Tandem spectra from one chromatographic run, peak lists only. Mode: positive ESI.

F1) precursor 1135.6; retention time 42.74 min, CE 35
441.3 25
453.2 95
471.0 100
471.2 92
488.7 33
628.8 42
629.1 49
635.0 62
646.5 25
647.0 44
665.1 21
810.7 23
827.0 53
973.1 22
988.7 53
989.1 94
991.2 33
1026.0 23

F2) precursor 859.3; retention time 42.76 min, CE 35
311.2 44
323.0 65
340.9 84
469.8 45
547.3 48
666.9 48
697.1 56
813.2 50
826.9 51
834.9 65
839.3 42
840.0 100
840.9 82
841.2 99
841.7 90
841.9 92
842.1 93
842.6 44

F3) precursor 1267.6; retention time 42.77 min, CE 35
453.2 91
471.1 92
488.8 35
489.1 33
629.1 64
634.9 59
646.8 73
664.9 38
810.9 33
826.9 100
972.8 40
988.8 54
989.1 95
1120.8 43
1121.2 49
1134.6 45
1134.9 64
1135.3 35

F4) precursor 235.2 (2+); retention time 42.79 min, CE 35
85.9 100
86.9 7

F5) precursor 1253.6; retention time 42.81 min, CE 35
421.2 54
439.2 87
453.0 20
457.1 51
585.2 21
619.0 42
629.2 19
632.9 22
646.6 19
646.9 27
764.9 41
782.7 44
783.0 41
958.9 45
974.6 20
975.0 70
1107.0 51
1120.9 100

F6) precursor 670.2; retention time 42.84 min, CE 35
297.0 20
339.0 23
381.0 20
411.0 13
452.9 12
484.9 13
509.0 15
520.9 15
526.6 12
526.9 18
563.0 12
581.0 16
587.0 30
599.1 100
600.1 21
616.9 43
636.1 27
652.7 12

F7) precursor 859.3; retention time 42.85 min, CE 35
303.1 39
311.1 35
323.0 64
325.0 38
341.0 32
661.0 31
666.9 70
667.1 70
696.8 43
813.2 28
830.3 44
840.0 65
840.3 46
841.0 54
841.2 100
841.4 96
841.9 61
842.2 37

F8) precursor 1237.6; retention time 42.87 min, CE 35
423.2 31
441.1 23
452.7 5
581.2 36
599.1 38
605.0 4
616.8 25
617.1 24
634.6 5
748.5 6
748.8 5
762.9 8
781.0 5
797.1 5
899.0 7
1091.0 100
1092.0 5
1143.8 5

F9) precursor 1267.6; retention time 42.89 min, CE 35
453.0 26
453.4 17
471.1 57
489.2 100
629.0 20
635.1 28
646.7 18
647.0 23
664.9 15
665.3 16
796.7 31
827.0 21
988.8 49
989.0 35
1120.5 16
1121.0 44
1134.6 21
1135.0 31

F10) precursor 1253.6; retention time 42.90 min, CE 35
439.1 34
453.1 45
457.2 52
489.0 33
629.1 28
646.7 31
764.9 34
782.8 35
783.0 45
958.9 41
959.1 31
974.8 31
975.1 38
1077.2 28
1106.8 29
1120.8 100
1121.0 95
1122.0 28

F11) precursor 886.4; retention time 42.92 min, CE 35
261.1 23
277.1 10
312.0 12
330.1 100
331.2 15
376.1 18
465.1 10
493.1 10
580.0 24
581.1 10
606.2 15
702.1 54
703.0 21
771.2 28
798.9 12
799.1 16
868.3 17
869.2 16

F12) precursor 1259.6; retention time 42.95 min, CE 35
445.0 5
507.0 13
508.0 3
775.4 100
776.4 46
777.3 11
951.5 3
1113.5 13
1114.2 6
1114.5 6
1217.3 7
1243.2 5

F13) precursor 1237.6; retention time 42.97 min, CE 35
405.3 16
423.2 37
440.7 7
441.2 38
458.7 12
581.2 41
599.1 57
605.0 9
616.8 28
617.1 31
634.5 6
634.8 7
748.7 9
748.9 8
766.8 9
1090.3 13
1091.0 100
1092.0 12

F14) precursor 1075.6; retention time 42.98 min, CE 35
423.2 26
441.2 31
581.0 23
581.2 26
581.4 18
598.8 20
599.2 35
736.8 16
737.1 10
748.4 16
748.8 26
899.3 10
900.4 9
912.2 11
912.8 12
928.5 21
929.0 100
1057.0 10

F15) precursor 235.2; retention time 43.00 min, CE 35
85.9 100
86.9 5

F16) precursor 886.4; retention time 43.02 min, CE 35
261.1 46
330.1 100
331.0 25
376.0 17
376.2 23
521.1 23
580.2 23
606.0 22
702.1 49
744.4 17
770.9 17
771.2 38
798.9 18
799.2 31
852.1 43
853.0 20
853.3 20
868.1 18

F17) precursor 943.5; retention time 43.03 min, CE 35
423.2 33
440.9 31
441.2 43
581.0 14
581.2 12
599.1 71
605.0 24
616.5 28
617.0 73
634.7 16
635.0 23
762.7 10
767.1 11
780.6 10
780.8 16
781.1 30
797.0 100
798.1 10

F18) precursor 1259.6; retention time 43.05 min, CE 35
445.0 3
507.1 9
775.4 100
776.3 37
776.5 44
777.4 11
1113.4 10
1113.5 10
1114.4 7
1217.2 4

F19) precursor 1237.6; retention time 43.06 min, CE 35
405.2 18
423.2 54
441.1 34
581.1 43
581.4 49
598.7 27
599.1 71
605.0 14
616.5 28
617.0 46
634.9 21
748.5 13
762.6 10
766.8 17
796.9 13
797.1 11
1090.7 81
1091.0 100

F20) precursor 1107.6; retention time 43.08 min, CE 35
421.2 36
439.2 55
457.1 54
475.1 19
618.9 22
619.2 26
795.0 20
975.0 45
975.2 47
1051.5 100
1063.2 41
1063.4 38
1064.1 26
1064.4 20
1078.3 22
1078.5 23
1089.0 20
1091.7 40

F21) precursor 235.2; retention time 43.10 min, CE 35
86.0 100
86.9 7

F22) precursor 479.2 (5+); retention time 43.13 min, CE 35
245.0 6
271.0 3
288.9 36
393.2 10
435.1 100
436.1 27
437.9 28
438.9 6

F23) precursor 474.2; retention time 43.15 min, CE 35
191.0 25
209.0 28
271.0 9
284.1 9
299.0 13
357.0 34
369.0 15
370.0 9
386.0 21
431.8 11
438.7 12
454.9 18
455.1 21
455.6 10
456.2 29
456.9 100
464.8 20
465.5 16

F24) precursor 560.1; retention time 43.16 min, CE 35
368.9 5
462.2 15
462.9 10
464.8 8
465.2 7
471.4 22
471.9 17
474.1 43
474.5 32
509.7 6
511.8 8
517.7 6
518.0 5
518.8 100
522.9 7
541.0 8
545.8 7
546.8 6

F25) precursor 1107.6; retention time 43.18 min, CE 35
439.0 21
439.3 19
456.9 11
457.0 11
457.2 18
897.5 12
960.0 15
975.0 23
995.6 13
1051.6 100
1063.3 18
1064.1 11
1077.4 19
1077.8 20
1078.5 38
1088.1 15
1091.4 24
1091.6 25

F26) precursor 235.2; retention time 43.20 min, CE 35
86.0 100
87.0 5

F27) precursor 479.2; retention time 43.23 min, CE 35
245.0 7
271.0 3
289.0 29
393.1 10
394.2 4
435.2 100
436.1 22
437.9 17
438.9 3

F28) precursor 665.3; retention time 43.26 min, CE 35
615.2 9
633.1 8
634.1 4
647.1 100
648.0 4

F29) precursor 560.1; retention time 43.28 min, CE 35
456.4 10
462.2 21
462.5 19
463.0 10
464.7 11
471.5 26
471.9 20
472.1 25
472.8 13
474.2 84
474.5 45
509.6 12
511.9 11
512.9 11
517.8 11
518.1 17
518.8 100
552.9 11

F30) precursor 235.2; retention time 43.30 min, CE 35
86.0 100
87.0 6

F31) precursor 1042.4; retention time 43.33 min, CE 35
323.2 61
469.1 40
502.9 100
503.3 41
655.0 41
716.9 49
809.1 81
810.7 41
814.1 40
854.3 78
867.0 57
939.0 45
984.2 50
989.0 72
1009.0 48
1023.0 42
1023.3 39
1025.3 69

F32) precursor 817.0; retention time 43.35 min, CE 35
241.9 6
343.9 10
345.9 16
347.8 6
351.1 5
437.9 52
438.9 8
439.9 100
440.8 18
441.9 47
442.9 5
457.4 9
531.9 7
533.8 12
534.0 14
536.0 6
619.0 7
620.9 5

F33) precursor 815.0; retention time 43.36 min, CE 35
242.0 9
343.9 20
345.9 20
437.8 88
438.9 15
439.8 100
440.8 8
441.9 22
457.5 6
531.8 16
533.8 13
616.9 6
617.1 6
667.1 8
795.2 6
796.2 9
796.5 6
797.1 6

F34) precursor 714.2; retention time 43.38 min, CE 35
248.8 24
249.0 28
273.0 100
297.0 41
315.1 20
339.0 28
381.0 46
425.0 48
455.0 19
466.9 30
467.1 23
484.9 89
485.9 21
503.0 37
520.5 36
520.8 50
625.0 22
642.7 18

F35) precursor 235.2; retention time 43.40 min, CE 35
85.9 100
86.9 5

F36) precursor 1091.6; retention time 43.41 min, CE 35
421.3 41
423.2 20
439.3 65
457.1 63
588.8 23
597.2 64
614.8 82
615.2 100
752.5 22
752.9 48
764.6 69
765.0 68
782.8 35
928.6 22
928.9 23
944.3 20
944.7 49
945.0 68

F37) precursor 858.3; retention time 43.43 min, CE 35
311.0 5
340.9 5
500.0 11
500.3 6
559.0 7
573.0 5
588.7 5
592.0 4
601.1 4
809.5 4
809.9 10
812.9 6
822.2 5
838.1 7
839.0 7
839.9 100
840.7 5
841.2 13

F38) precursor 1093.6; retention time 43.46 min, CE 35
421.3 26
422.2 23
439.1 36
440.2 25
457.2 48
458.2 25
597.3 26
615.1 55
615.4 45
616.0 70
616.3 63
764.5 25
764.9 36
765.8 66
929.8 29
944.6 27
945.0 41
945.9 100

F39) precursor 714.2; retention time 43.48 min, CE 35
273.1 25
297.0 63
315.0 28
339.0 36
363.0 13
381.0 53
436.9 15
437.1 12
454.9 22
455.1 17
466.9 31
485.0 100
485.9 18
490.7 19
502.9 36
520.7 28
642.9 20
660.8 12

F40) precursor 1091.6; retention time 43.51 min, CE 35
420.9 18
421.2 29
439.1 44
457.0 24
457.3 37
571.1 11
597.1 26
615.0 61
615.2 66
632.8 16
752.9 21
764.6 40
764.8 39
765.0 43
782.6 15
782.9 13
928.9 14
945.0 100

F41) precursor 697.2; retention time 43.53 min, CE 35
297.0 58
339.0 46
381.0 32
455.0 24
466.9 30
467.1 28
484.9 100
502.9 88
520.6 57
520.9 68
538.0 44
539.0 29
624.9 26
642.9 51
660.9 33
663.1 57
678.6 31
678.9 44

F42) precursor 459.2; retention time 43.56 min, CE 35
135.0 9
175.0 22
193.1 12
211.0 100
397.0 7
423.0 23
440.2 5
440.5 6
440.8 7

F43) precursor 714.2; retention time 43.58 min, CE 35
273.0 22
297.0 88
314.9 25
315.1 24
339.0 53
363.0 17
381.1 57
455.0 27
467.0 24
485.0 100
485.9 33
486.1 32
490.8 28
502.8 36
503.1 29
520.8 44
642.7 16
643.0 19

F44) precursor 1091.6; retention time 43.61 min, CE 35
421.2 22
439.1 34
439.3 23
457.0 14
457.3 13
570.8 7
571.1 8
571.3 9
588.9 9
589.2 7
597.2 26
615.1 53
620.8 7
633.0 12
752.9 7
764.8 25
783.1 7
945.0 100

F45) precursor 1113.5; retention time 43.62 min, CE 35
331.2 19
415.1 10
427.1 12
445.1 27
489.1 10
507.1 68
508.1 14
629.3 100
630.2 31
630.4 29
631.1 7
805.2 9
967.3 37
967.6 30
968.4 17
968.6 14
969.4 7
979.5 7

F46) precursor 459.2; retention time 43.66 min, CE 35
135.0 8
175.1 17
193.1 10
211.0 100
397.0 8
423.0 25
440.8 7

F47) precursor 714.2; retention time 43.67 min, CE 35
273.0 22
297.0 79
315.0 34
339.0 46
362.9 13
381.0 42
437.1 17
454.9 31
466.9 21
472.9 14
484.9 100
490.8 20
502.9 38
520.8 29
539.0 14
599.0 13
624.9 14
642.9 18

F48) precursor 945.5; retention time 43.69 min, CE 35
403.3 17
421.2 100
439.2 86
440.2 15
457.2 47
487.0 10
553.2 12
553.4 12
570.8 10
571.1 16
571.3 17
579.2 23
597.3 66
615.1 100
616.2 10
764.9 12
765.1 11
926.9 11

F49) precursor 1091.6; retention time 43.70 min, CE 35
421.2 23
439.1 34
457.1 16
570.8 7
571.1 7
571.4 7
579.2 9
588.8 9
597.2 19
615.2 44
621.0 7
729.3 6
752.9 13
764.8 20
782.8 6
783.0 6
928.8 5
945.0 100

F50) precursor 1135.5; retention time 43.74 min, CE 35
435.1 28
435.3 21
453.2 88
471.0 97
471.2 100
488.9 25
629.1 51
634.9 51
646.6 44
646.9 58
810.8 19
811.0 18
827.0 43
972.9 31
989.0 98
989.3 59
1079.6 21
1113.5 18

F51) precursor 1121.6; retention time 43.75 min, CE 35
863.4 5
994.6 8
1037.6 5
1065.6 100
1095.5 4
1105.6 27

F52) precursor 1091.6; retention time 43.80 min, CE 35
421.1 19
421.3 23
438.9 27
439.2 34
457.1 22
571.2 12
579.4 12
589.1 8
597.0 18
597.3 16
614.6 9
615.2 52
632.9 11
753.0 14
764.8 31
765.1 24
929.1 8
945.0 100

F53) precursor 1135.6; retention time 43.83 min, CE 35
413.2 14
435.2 18
441.2 20
453.2 89
471.1 100
488.9 22
629.1 49
634.9 33
646.8 50
647.1 30
664.7 16
664.9 15
810.9 14
827.0 44
973.1 17
988.8 86
989.0 96
1091.2 15

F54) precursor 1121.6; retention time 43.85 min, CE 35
863.3 3
994.5 6
1037.6 4
1065.5 100
1095.5 5
1105.6 23

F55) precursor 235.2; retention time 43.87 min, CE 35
85.9 100
86.9 6

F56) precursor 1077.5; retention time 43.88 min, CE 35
421.1 42
421.3 45
439.1 56
457.1 31
553.3 10
570.8 11
571.1 18
571.5 12
579.2 16
588.9 20
597.2 50
615.2 100
632.7 13
633.0 17
764.7 32
765.0 31
782.9 10
944.9 45

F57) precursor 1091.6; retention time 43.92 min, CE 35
421.2 42
423.1 14
438.8 20
439.2 45
457.3 26
570.9 18
597.2 52
614.8 35
615.2 49
752.6 14
764.9 26
944.3 20
944.9 100
945.1 72
1072.1 18
1072.4 17
1073.1 24
1073.4 23

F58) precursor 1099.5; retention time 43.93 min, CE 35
317.0 14
401.0 11
412.9 10
431.0 27
474.9 13
475.1 11
493.1 100
493.9 18
494.2 17
512.0 7
629.3 28
629.4 27
630.3 12
805.4 7
965.2 7
966.5 5
967.2 14
1053.4 6

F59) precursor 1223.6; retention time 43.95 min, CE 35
509.1 14
527.2 19
545.1 13
591.2 9
685.1 34
685.3 41
703.1 100
720.9 27
738.6 14
739.0 16
739.2 16
813.0 8
849.1 8
884.8 25
885.1 17
896.8 11
897.1 8
1077.0 41

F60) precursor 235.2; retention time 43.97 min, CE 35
85.9 100
86.9 6

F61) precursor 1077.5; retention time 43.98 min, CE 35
421.2 67
439.2 60
457.1 23
553.3 9
570.8 12
571.1 13
579.1 12
579.4 12
588.9 15
597.2 45
615.1 100
632.9 8
747.1 10
764.5 22
764.9 37
782.7 9
944.8 25
945.1 30

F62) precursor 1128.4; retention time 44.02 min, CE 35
643.3 9
997.4 4
997.6 4
1044.9 3
1064.5 3
1067.5 12
1068.5 100
1069.6 19
1070.6 5
1074.6 4
1074.9 5
1075.1 5
1098.6 5
1108.5 25
1108.7 25
1109.4 6
1110.0 4

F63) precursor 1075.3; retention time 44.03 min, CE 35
327.1 100
339.0 88
340.0 65
501.0 56
697.0 54
719.0 65
719.2 72
955.1 60
1025.3 63
1029.0 58
1029.3 87
1032.3 65
1045.0 88
1054.1 56
1054.9 54
1056.1 67
1057.2 78
1057.9 58

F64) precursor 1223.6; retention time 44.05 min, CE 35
509.2 12
527.2 15
545.1 18
577.0 11
685.2 43
691.1 10
691.3 11
703.1 100
721.0 24
738.5 12
738.9 25
879.0 8
884.7 15
885.0 26
896.9 13
1043.0 10
1076.9 35
1077.2 32

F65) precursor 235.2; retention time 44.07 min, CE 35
86.0 100
87.0 6

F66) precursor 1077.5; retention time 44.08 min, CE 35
421.3 62
439.2 61
457.1 31
457.4 18
553.2 19
571.2 20
579.2 34
588.8 18
597.1 64
615.1 100
616.1 13
632.8 11
633.1 11
764.7 33
782.5 13
782.9 15
944.7 18
945.0 31

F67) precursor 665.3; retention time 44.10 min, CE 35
450.2 11
476.1 15
494.0 27
494.9 10
508.0 18
509.0 6
573.1 8
589.0 4
605.1 24
606.1 7
615.1 10
615.9 4
616.1 5
629.0 8
633.1 100
634.1 34
647.0 25
648.1 5

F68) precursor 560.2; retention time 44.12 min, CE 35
199.1 7
216.9 28
361.0 100
363.0 51
378.7 89
462.1 13
462.5 9
462.8 21
464.8 10
464.9 10
465.2 7
471.6 31
472.2 11
474.3 70
505.8 7
511.9 8
515.2 9
541.2 8

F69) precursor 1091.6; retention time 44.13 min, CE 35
405.4 30
423.2 100
441.0 27
441.2 32
580.7 34
581.0 61
581.3 72
599.2 99
616.4 23
617.0 42
617.4 27
944.9 32
945.1 37
1034.0 41
1041.2 24
1053.9 36
1071.9 26
1073.1 25

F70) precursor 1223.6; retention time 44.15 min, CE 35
389.2 13
527.3 21
685.2 40
702.8 62
703.1 100
721.1 52
738.9 23
861.1 21
884.9 27
896.7 16
897.1 22
1024.6 13
1076.8 39
1077.1 31
1137.6 16
1195.2 17
1203.5 13
1205.2 16

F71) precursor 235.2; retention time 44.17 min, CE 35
86.0 100
87.0 4

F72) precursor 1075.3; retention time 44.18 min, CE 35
339.2 32
357.0 37
439.2 35
487.1 44
489.4 35
688.6 42
895.4 36
899.5 33
955.1 37
1010.2 34
1029.0 52
1031.3 38
1045.1 83
1056.2 68
1056.8 51
1057.1 100
1057.5 34
1058.2 48

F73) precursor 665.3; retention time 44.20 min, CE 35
450.1 16
451.2 5
476.1 17
494.0 43
494.9 10
508.1 20
509.1 6
573.1 9
589.0 7
605.1 36
606.0 10
615.1 14
616.1 5
629.0 9
633.1 100
634.1 34
647.1 33
648.1 10

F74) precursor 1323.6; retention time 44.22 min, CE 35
423.3 28
441.1 27
581.3 33
599.1 70
604.8 11
605.0 15
616.7 40
617.0 47
634.9 23
779.0 16
781.0 13
796.6 12
797.0 21
810.8 10
838.6 12
838.9 19
839.1 16
1177.0 100

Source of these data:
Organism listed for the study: Lotus japonicus
MS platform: LTQ-FT (Thermo Fisher Scientific)
Run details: organism: Lotus japonicus; ecotype: MG-20; tissue: stem
Study: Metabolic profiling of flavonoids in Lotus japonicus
